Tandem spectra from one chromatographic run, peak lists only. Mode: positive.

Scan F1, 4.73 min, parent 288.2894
above 50% of base peak: [288.2875]
20-50%: [188.1259]
5-20%: [106.0827, 107.0902, 116.1054, 140.0969, 142.0754, 144.1060, 157.0783, 188.0767, 190.1512, 192.9081, 228.2233, 235.1325, 240.2285, 245.0688, 272.2044, 273.2067, 274.9760, 284.7098, 285.9705, 286.2970]

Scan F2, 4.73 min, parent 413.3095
above 50% of base peak: [224.1082, 225.0715, 275.0915, 295.0538, 332.1432, 397.2119, 411.2222, 413.3083]
20-50%: [121.0571, 123.0535, 135.1106, 227.1208, 268.1059, 333.1740, 343.1792, 381.1868, 381.2295, 386.9980, 388.2517, 396.3002, 410.2147, 411.3518]

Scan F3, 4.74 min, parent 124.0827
above 50% of base peak: [122.0919]
5-20%: [82.9661, 89.8768, 93.0476, 103.9502, 107.0799, 121.9631]

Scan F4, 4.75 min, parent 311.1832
above 50% of base peak: [125.0952, 139.0061, 173.1325, 265.1101, 309.1389]
20-50%: [159.1102, 193.0851, 209.1461, 221.0325, 254.0141, 255.1700, 271.1221, 289.1326, 291.1529, 292.2337, 293.2109, 295.1531, 295.1927, 301.2632, 309.2006, 311.1799]
5-20%: [291.1902]

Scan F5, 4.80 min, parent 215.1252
above 50% of base peak: [105.0500, 106.0507, 174.9973]
20-50%: [152.0658, 170.0953, 187.1283, 199.1774]

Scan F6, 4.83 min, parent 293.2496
above 50% of base peak: [160.1317, 293.2476]
20-50%: [144.8837, 161.1382, 164.0838, 167.0337, 177.0827, 233.1443, 245.0584, 246.1625, 252.1086, 265.2076, 267.1231, 270.1107, 271.1420, 273.2137, 278.2165, 291.1565, 291.2312]
5-20%: [83.0895, 178.1356, 277.1719]

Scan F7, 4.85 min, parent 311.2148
above 50% of base peak: [110.9741, 125.0886, 135.0345, 155.1093, 161.0567, 183.0591, 189.1429, 207.0792, 219.0165, 219.1432, 236.2754, 254.0936, 266.1028, 275.1743, 275.2007, 291.2007, 292.1965, 294.1217, 309.1309, 309.2035]
20-50%: [293.8009, 309.1659]

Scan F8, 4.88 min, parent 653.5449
above 50% of base peak: [338.2655]
20-50%: [88.0392, 141.0999, 153.1229, 177.1091, 177.1303, 245.1456, 280.1716, 293.1327, 311.1073, 332.1798, 339.2634, 464.2733, 550.3079, 602.7995, 619.3479, 633.3228, 646.2894, 650.4249, 650.8507, 651.3155, 651.3865]

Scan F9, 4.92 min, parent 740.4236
above 50% of base peak: [171.1339, 310.9842, 319.2007, 323.0915, 331.1864, 331.2117, 335.2222, 341.0663, 355.1039, 370.2857, 508.2849, 529.3170, 570.2318, 571.2016, 580.3268, 599.2520, 608.2885, 661.3915, 710.3959, 730.4310, 737.9329, 738.4234]

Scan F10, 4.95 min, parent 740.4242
above 50% of base peak: [740.4148]
20-50%: [737.9344]
5-20%: [77.8820, 95.0491, 124.0469, 131.0816, 228.2657, 309.1834, 339.2170, 350.9689, 380.9464, 466.9186, 491.1689, 495.3322, 565.5471, 591.2572, 596.2120, 708.4040, 722.0872, 728.7764, 731.8903, 736.6033]

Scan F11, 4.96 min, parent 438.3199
above 50% of base peak: [438.3192]
5-20%: [126.0587, 134.0995, 178.7870, 196.0416, 227.1187, 258.1384, 262.0765, 262.1055, 277.2051, 282.1606, 296.0293, 333.7160, 339.2171, 350.1679, 352.1892, 355.2208, 383.9432, 390.1565, 419.2121, 419.2732, 422.2531]

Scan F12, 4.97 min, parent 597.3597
above 50% of base peak: [597.3583]
20-50%: [239.1566, 333.1128, 361.0922, 374.8882, 378.7396, 379.2143, 513.3333, 574.4318, 579.3420, 595.3356, 595.6426]
5-20%: [115.1127, 283.1510, 356.1741, 387.9975, 454.2843, 468.1537, 479.3112, 510.3258, 574.9805, 588.3132]

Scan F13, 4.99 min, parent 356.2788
above 50% of base peak: [356.2772]
20-50%: [233.1107]
5-20%: [115.0528, 134.9997, 209.1461, 211.0903, 232.1091, 235.7891, 252.0894, 254.2410, 287.1125, 294.1726, 295.1701, 297.2026, 298.2141, 299.1909, 312.6958, 313.1252, 319.1830, 338.3852, 341.1914, 354.2009]

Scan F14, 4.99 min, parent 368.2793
above 50% of base peak: [368.2799]
20-50%: [127.0705, 154.0971, 216.1864, 232.9892, 245.1080, 247.1249, 248.0706, 279.2396, 311.1598, 329.1255, 349.2074, 366.1404]
5-20%: [111.0705, 191.1377, 227.1694, 308.1761, 351.2221, 355.3329, 366.2835]

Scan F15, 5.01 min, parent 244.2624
above 50% of base peak: [244.2594]
5-20%: [86.9335, 92.9767, 135.0159, 158.1178, 183.1318, 197.1549, 201.1823, 209.1176, 214.1111, 227.0526, 242.2750]
below 5%: [242.1635]

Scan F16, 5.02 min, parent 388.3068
above 50% of base peak: [388.3026]
20-50%: [107.0821, 116.1506, 133.0575, 184.2106, 187.0712, 201.1879, 206.8644, 220.8818, 227.1305, 246.2342, 255.1606, 265.1783, 277.1453, 320.0941, 324.0440, 327.1142, 340.2109, 346.0426, 348.9845, 355.9486, 386.1844]

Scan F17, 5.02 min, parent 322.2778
above 50% of base peak: [305.7611, 313.7314, 313.7646, 320.1993]
20-50%: [114.9035, 121.0988, 133.0988, 160.1336, 217.0477, 227.2895, 249.2255, 264.9547, 265.2496, 271.1747, 287.2307, 289.0786, 290.3217, 304.7552, 305.2459, 314.2674, 319.1477, 322.2777]

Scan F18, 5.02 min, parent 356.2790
above 50% of base peak: [356.2772]
20-50%: [108.1370, 332.3177, 339.1839, 341.2412]
5-20%: [107.0821, 191.8842, 245.1207, 254.2490, 281.0618, 295.3105, 297.2116, 311.8766, 316.1612, 316.9508, 323.0775, 323.1777, 337.1565, 337.9645, 342.1996, 345.9575, 352.1666]

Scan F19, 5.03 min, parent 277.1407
above 50% of base peak: [277.1394]
5-20%: [110.9721, 155.1045, 164.0508, 169.1599, 183.0943, 194.1044, 200.9088, 201.1487, 201.2446, 227.0978, 233.0625, 233.1446, 247.1222, 259.2012, 274.2412]

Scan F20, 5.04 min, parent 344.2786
above 50% of base peak: [344.2764]
5-20%: [105.0674, 111.0728, 114.0264, 122.0579, 145.0947, 147.0985, 164.0075, 177.0882, 210.1117, 214.2221, 236.7348, 240.2198, 254.0558, 285.2021, 286.2067, 292.1696, 302.1279, 305.1553, 307.1226, 335.1939, 342.1743]

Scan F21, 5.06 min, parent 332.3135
above 50% of base peak: [210.0655, 229.1025, 278.0142, 295.3005, 330.2181, 330.2966]
20-50%: [171.1014, 179.1545, 194.9592, 209.1435, 212.9800, 218.1017, 223.0909, 245.1551, 249.1315, 264.2557, 270.2777, 272.8817, 273.1447, 294.2755, 298.2076, 313.3053]

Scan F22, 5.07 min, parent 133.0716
above 50% of base peak: [133.0715]
20-50%: [116.1014]
5-20%: [92.9556, 104.8838, 105.0551, 106.0447, 107.0657, 113.9308, 117.0382, 131.0475]

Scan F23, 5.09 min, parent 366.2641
above 50% of base peak: [156.0925, 175.9987, 177.1279, 226.1600, 249.1786, 255.0496, 260.0445, 260.9985, 276.1691, 280.9920, 286.0989, 289.8712, 296.0054, 305.1795, 306.1676, 306.7599, 307.1678, 308.9772, 309.2011, 328.2781, 349.2265, 360.1702]

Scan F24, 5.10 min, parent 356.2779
above 50% of base peak: [297.2040, 356.2806]
5-20%: [134.9999, 144.0968, 156.1521, 161.9192, 195.1760, 213.1805, 219.1757, 242.1110, 246.9876, 249.0404, 264.0616, 270.2417, 273.8589, 296.9683, 298.2126, 311.2480, 338.8507, 339.2318, 341.3059, 354.1902]

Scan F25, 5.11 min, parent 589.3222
above 50% of base peak: [227.1246, 401.2141, 402.2189, 553.3002]
20-50%: [108.8751, 121.0639, 139.0720, 171.1301, 213.1107, 224.0282, 232.0973, 273.1875, 302.9274, 334.8768, 366.1393, 379.2433, 415.2321, 554.2942, 554.3279, 571.3157, 587.3418, 589.3285]

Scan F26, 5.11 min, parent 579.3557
above 50% of base peak: [577.3292]
20-50%: [173.0751, 213.7736, 291.8396, 292.1627, 294.0297, 328.2203, 337.0252, 377.2256, 380.1818, 391.2658, 393.2247, 406.2348, 410.9453, 439.5279, 463.2409, 513.0449, 537.1577, 557.6246, 561.2537, 561.2914, 576.3243]

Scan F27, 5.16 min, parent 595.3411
above 50% of base peak: [593.3315, 595.3423]
20-50%: [137.0563, 139.0766, 144.0776, 167.1057, 247.1251, 319.1584, 342.1260, 342.2623, 357.2677, 407.2460, 435.1952, 445.2242, 465.3460, 466.9229, 495.2879, 533.1798, 549.2816, 569.3300, 578.3350, 591.9919]

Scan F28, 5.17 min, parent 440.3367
above 50% of base peak: [440.3374]
5-20%: [131.0929, 405.1683, 422.0076]
below 5%: [93.0631, 139.1071, 145.0994, 209.1146, 274.7289, 276.0995, 279.2564, 292.0197, 321.1988, 329.2232, 351.7522, 364.1882, 381.2501, 392.4514, 397.0101, 412.3340, 437.2734, 438.2382]

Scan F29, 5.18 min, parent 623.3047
above 50% of base peak: [623.3011]
5-20%: [121.1010, 135.0067, 163.1038, 209.1117, 242.1047, 263.1632, 268.0183, 293.2043, 301.1667, 328.2093, 333.1999, 336.2364, 393.2245, 417.2869, 431.1982, 441.9257, 463.2577, 525.3419, 587.3480, 611.2279, 621.4150]

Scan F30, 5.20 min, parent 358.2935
above 50% of base peak: [358.2960]
20-50%: [109.8719, 112.9873, 196.1752, 198.9528, 227.1034, 265.1425, 294.2068, 296.2276, 313.0654, 356.2158, 356.2451]
5-20%: [149.0598, 165.0717, 167.0644, 275.1708, 299.2207]

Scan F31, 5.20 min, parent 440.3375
above 50% of base peak: [440.3368]
5-20%: [117.0660, 132.0996, 153.0957, 250.8933, 269.1367, 275.9373, 298.1591, 303.1383, 304.9635, 307.2162, 323.1382, 353.6655, 358.8000, 383.7400, 385.2033, 388.2833, 396.2290, 425.2678, 437.6727, 438.2724, 438.3099]

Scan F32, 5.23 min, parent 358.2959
above 50% of base peak: [115.1532, 148.0846, 170.1160, 228.0400, 272.1158, 276.1786, 296.1830, 298.1349, 298.9327, 299.0978, 300.9454, 301.1008, 313.1357, 340.2804, 343.2456]
20-50%: [300.2209, 303.8454, 356.3426]

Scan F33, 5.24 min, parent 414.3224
above 50% of base peak: [414.3192]
5-20%: [253.1964, 355.2412, 364.7046]
below 5%: [119.0858, 121.0987, 128.0483, 144.0941, 149.1253, 252.1620, 259.1206, 277.9375, 281.1483, 287.1428, 307.1952, 326.2219, 347.6545, 352.9099, 359.2600, 364.7464, 397.2476, 412.3474]

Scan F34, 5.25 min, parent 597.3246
above 50% of base peak: [595.3362]
20-50%: [165.1254, 241.0281, 437.1981, 460.2297, 469.2043, 527.3503, 536.2717, 597.3328]
5-20%: [171.0960, 265.1684, 277.1716, 281.1750, 325.2665, 339.1800, 361.1976, 391.4699, 491.2124, 557.1868, 577.3729, 582.8514, 594.3365]

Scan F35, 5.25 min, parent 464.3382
above 50% of base peak: [167.1132, 203.0749, 424.9025, 464.3381]
20-50%: [119.0814, 123.0402, 146.1006, 152.0412, 179.0983, 209.0482, 220.0926, 226.9055, 246.1404, 259.0693, 275.2005, 309.1585, 310.1426, 338.9857, 361.1636, 365.1493, 423.2427, 449.2514]

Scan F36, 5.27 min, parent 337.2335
above 50% of base peak: [337.2328]
5-20%: [99.0484, 123.1132, 193.1183, 196.7833, 200.0772, 203.9438, 205.0109, 211.0933, 223.0669, 227.2321, 243.0903, 244.0997, 250.9154, 293.2144, 300.1452, 301.2115, 303.2285, 316.3947, 328.1912, 335.1934, 335.2326]

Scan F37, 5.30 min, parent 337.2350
above 50% of base peak: [337.2327]
5-20%: [120.0804, 190.0580, 221.0384, 240.0281, 258.1157, 306.0209, 313.9008, 335.1764, 335.2177]
below 5%: [168.9681, 275.1609, 277.9840, 279.7952, 288.7503, 298.1762, 313.0196, 321.8623]

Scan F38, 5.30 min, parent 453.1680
above 50% of base peak: [453.1656]
20-50%: [322.0408]
5-20%: [105.0631, 173.1167, 195.0729, 232.8677, 288.1318, 294.9958, 295.1872, 325.8518, 326.8441, 344.2456, 349.0103, 368.2056, 386.1256, 393.2281, 410.1584, 434.1907, 448.0417, 450.1715, 450.2517, 451.2503]

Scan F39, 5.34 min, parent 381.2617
above 50% of base peak: [381.2590]
20-50%: [379.2082]
5-20%: [108.8833, 135.0322, 144.0560, 167.1005, 217.0154, 239.1658, 293.1259, 303.6723, 313.2046, 323.2099, 334.1814, 348.1003, 361.1790, 363.1787, 379.2436]

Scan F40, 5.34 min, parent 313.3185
above 50% of base peak: [268.2629, 313.3207]
20-50%: [115.0188, 130.9950, 135.0229, 142.8833, 190.1651, 191.2424, 213.1048, 232.0941, 243.2176, 246.9593, 253.1424, 294.2645, 296.2792]
5-20%: [116.0648, 144.1086, 149.0647, 159.0576, 209.1088, 254.1444, 264.1908]

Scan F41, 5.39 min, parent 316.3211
above 50% of base peak: [316.3177]
20-50%: [119.0793, 189.0169, 279.2297, 282.2139, 314.3190]
5-20%: [105.0631, 135.1107, 145.1041, 149.0331, 156.1047, 191.1020, 211.1685, 220.9882, 241.1086, 245.1362, 265.2560, 268.2234, 281.2052, 292.1998, 296.3407, 300.2838]

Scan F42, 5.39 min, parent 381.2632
above 50% of base peak: [381.2605]
20-50%: [174.0292, 263.1954, 266.9214, 266.9766, 277.1519, 295.1942, 323.1812, 338.9237, 362.1667, 363.1502, 363.2203, 379.1848, 379.2350]
5-20%: [98.9850, 181.1228, 215.0614, 227.0975, 243.0779, 343.9984, 351.2596, 363.6832]

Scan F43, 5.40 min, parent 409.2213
above 50% of base peak: [407.2481, 409.2215]
20-50%: [123.0403, 148.0798, 220.0573, 228.2867, 291.0885, 341.2541, 346.1573, 350.2086, 356.6773, 366.1961, 369.9759, 371.1712, 374.2717, 379.3903, 391.2182, 395.1801, 402.0218, 407.1952, 407.2820, 407.3743]

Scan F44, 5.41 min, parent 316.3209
above 50% of base peak: [316.3194]
20-50%: [106.0847]
5-20%: [97.0992, 114.0942, 126.0406, 147.0064, 155.1165, 161.7974, 165.0307, 186.9785, 206.0950, 214.8308, 222.1849, 222.8647, 227.0284, 251.1959, 256.0098, 257.0042, 271.1482, 299.2975, 300.2830, 314.2107]

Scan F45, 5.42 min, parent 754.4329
above 50% of base peak: [117.0940, 751.9575, 754.4315]
20-50%: [199.1660, 223.1322, 318.3089, 322.1943, 344.3134, 354.1559, 359.0299, 367.2553, 415.2198, 420.9898, 453.2971, 634.9962, 662.1903, 666.3757, 730.7431, 734.3195, 751.5575, 752.4380, 752.7637]

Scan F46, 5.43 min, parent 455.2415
above 50% of base peak: [455.2378]
5-20%: [109.1015, 119.0772, 129.0638, 148.0605, 216.1456, 225.1435, 237.2492, 338.9458, 360.1133, 369.2453, 373.3022, 375.1848, 385.0356, 385.2465, 400.6784, 410.2917, 435.2990, 437.2484, 438.2477, 452.2683, 453.3230]

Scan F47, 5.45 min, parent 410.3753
above 50% of base peak: [410.3742]
5-20%: [110.0703, 147.0912, 179.1225, 186.1172, 203.1036, 222.1912, 223.1385, 250.1534, 274.1422, 286.1325, 301.2878, 323.2209, 351.2026, 351.3644, 373.1833, 376.3269, 377.2733, 385.1960, 391.2816, 395.2913, 400.2326]

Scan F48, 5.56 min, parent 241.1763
above 50% of base peak: [241.1765]
20-50%: [165.0283, 189.1619, 198.1116, 218.1073, 221.1183]
5-20%: [109.0910, 137.0818, 151.1053, 159.0625, 164.9669, 181.0023, 207.1363, 221.1834]

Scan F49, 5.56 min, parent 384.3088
above 50% of base peak: [259.1495, 382.1304, 382.3068, 384.3099]
20-50%: [109.0640, 132.0539, 155.0993, 249.2160, 253.2155, 283.2751, 288.1926, 305.1130, 322.2516, 325.2199, 325.2451, 339.1397, 343.1314, 364.1538, 364.2677, 367.2592, 379.1421, 382.2639]

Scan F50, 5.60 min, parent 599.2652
above 50% of base peak: [337.2708, 339.2792, 597.3835, 599.2633]
20-50%: [127.0347, 142.9332, 145.0107, 183.1695, 233.0622, 245.1176, 249.0025, 252.9307, 283.1977, 295.2011, 328.7611, 355.1230, 397.2559, 413.2315, 549.2161, 583.3324, 593.2999, 597.3220]

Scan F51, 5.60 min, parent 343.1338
above 50% of base peak: [343.1297]
20-50%: [119.0794, 293.1565, 299.1807, 341.1549]
5-20%: [109.0745, 137.0096, 137.9921, 164.1093, 171.1013, 203.1290, 231.2096, 237.0775, 240.2256, 281.2720, 283.1207, 300.1728, 303.2736, 305.0991, 338.3268, 341.2029, 341.2689]

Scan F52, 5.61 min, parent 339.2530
above 50% of base peak: [299.1674, 337.1068]
20-50%: [118.9165, 221.1125, 229.1023, 301.1287, 317.1809, 319.2223]
5-20%: [178.9599, 191.1433, 211.0992, 215.8911, 228.8644, 276.2614, 279.0934, 281.1752, 296.9097, 299.1222, 300.1660, 305.2105, 317.2059, 323.1169]

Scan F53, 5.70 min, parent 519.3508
above 50% of base peak: [519.3447]
20-50%: [163.0402, 360.1698, 368.2095, 404.7356, 440.2620, 448.7456, 490.3001, 513.5989, 517.3183, 517.3716]
5-20%: [123.0734, 199.1606, 236.9641, 297.1841, 315.7579, 372.2300, 398.8717, 445.2660, 482.2912, 482.5797, 517.2495]

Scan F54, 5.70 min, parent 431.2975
above 50% of base peak: [431.2950]
20-50%: [120.9455, 145.0945, 153.0195, 199.1662, 229.1143, 237.1387, 298.2702, 307.1465, 336.9846, 341.3165, 360.2226, 369.1610, 415.0294, 429.2278, 429.3734]
5-20%: [282.8729, 364.9860, 371.1711, 387.9266, 406.1662, 429.1672]

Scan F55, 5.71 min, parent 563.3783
above 50% of base peak: [561.3467, 563.3755]
20-50%: [125.0039, 127.0818, 221.1154, 227.1605, 352.1851, 359.2224, 373.1982, 380.1930, 391.2457, 392.2068, 394.1087, 409.9087, 412.7177, 415.2768, 427.1742, 455.1508, 464.5691, 509.9927, 517.9376, 533.6299]

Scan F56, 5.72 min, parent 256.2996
above 50% of base peak: [256.2987]
20-50%: [203.1748]
5-20%: [95.0975, 110.0576, 129.9900, 136.9303, 137.1260, 147.1151, 161.1146, 163.1520, 172.8236, 184.9865, 189.0250, 193.9959, 199.0987, 204.1853, 238.1019, 254.1739]
below 5%: [93.0611, 213.1714, 221.1952, 236.1284]

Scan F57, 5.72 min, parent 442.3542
above 50% of base peak: [442.3568]
20-50%: [237.1295, 384.2001]
5-20%: [128.0640, 193.1542, 223.0519, 257.1383, 257.9814, 266.9407, 273.1838, 304.7480, 323.1345, 343.1313, 349.1106, 352.8687, 353.3138, 355.1866, 355.8545, 377.2573, 385.1837, 423.2714, 425.3087]

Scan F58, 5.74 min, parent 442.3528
above 50% of base peak: [442.3524]
5-20%: [77.0342, 114.0942, 141.0856, 151.1101, 173.0879, 211.0701, 235.1295, 257.1223, 311.1878, 319.2683, 341.1105, 351.1176, 355.1940, 378.1584, 395.1917, 402.1213, 405.0998, 425.3250, 439.2560, 439.3144, 439.7650]

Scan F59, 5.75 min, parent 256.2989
above 50% of base peak: [256.2971]
20-50%: [133.0436, 166.9975, 187.0520, 194.0846, 209.1028, 211.2117, 236.1590, 239.1101]
5-20%: [132.0882, 136.9280, 190.0634, 221.1889, 222.2175, 238.1234, 239.2056]

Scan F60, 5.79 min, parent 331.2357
above 50% of base peak: [271.2023]
20-50%: [149.0621, 251.1959, 252.1209, 256.0894, 259.0757, 302.1411, 313.2132, 329.0833, 329.1651]
5-20%: [208.2031, 257.2148, 272.2077, 274.0034, 286.0143, 290.2130, 329.2174]
below 5%: [149.1594]

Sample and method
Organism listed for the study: Homo sapiens
MS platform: maXis
Preparation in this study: Moist swabs (50% ethanol), extracted in ethanol-water (1:1); reverse-phase C18 LC, ESI positive, Bruker maXis Impact MS/MS.
Dataset: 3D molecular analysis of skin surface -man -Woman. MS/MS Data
